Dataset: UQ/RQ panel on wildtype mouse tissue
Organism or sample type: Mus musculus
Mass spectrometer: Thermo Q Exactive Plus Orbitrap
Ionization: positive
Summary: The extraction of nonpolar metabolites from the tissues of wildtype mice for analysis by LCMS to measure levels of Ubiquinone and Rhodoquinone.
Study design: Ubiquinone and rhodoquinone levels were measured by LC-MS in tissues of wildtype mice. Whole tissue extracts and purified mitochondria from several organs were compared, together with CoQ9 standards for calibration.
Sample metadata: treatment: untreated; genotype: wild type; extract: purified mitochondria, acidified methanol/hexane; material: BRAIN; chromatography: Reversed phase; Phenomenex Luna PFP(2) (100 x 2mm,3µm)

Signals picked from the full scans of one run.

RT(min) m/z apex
10.75 868.448 2.4e4
10.75 799.673 2.3e4
10.76 798.524 2.2e4
10.77 861.541 3.0e4
10.77 718.540 2.5e4
10.77 857.604 2.4e4
10.77 949.517 2.5e4
10.77 796.524 2.6e4
10.78 880.512 4.1e4
10.78 800.671 2.4e4
10.79 852.547 2.2e4
10.79 881.484 3.9e4
10.79 770.603 2.2e4
10.81 800.656 3.1e4
10.81 949.507 2.2e4
10.81 881.482 3.8e4
10.82 878.580 3.7e4
10.83 880.498 4.0e4
10.84 796.524 2.4e4
10.84 799.667 2.4e4
10.85 861.536 2.9e4
10.86 842.593 3.1e4
10.86 800.661 2.7e4
10.87 884.527 2.9e4
10.87 914.598 2.5e4
10.88 915.623 2.3e4
10.88 799.675 2.5e4
10.88 881.595 2.5e4
10.89 903.591 3.4e4
10.89 965.481 4.2e4
10.90 966.486 2.4e4
10.90 908.604 3.6e4
10.90 822.446 2.6e4
10.92 880.499 3.7e4
10.92 903.566 3.1e4
10.92 851.483 2.4e4
10.92 823.457 2.3e4
10.92 862.503 2.3e4
10.92 965.478 3.0e4
10.93 875.740 3.0e4
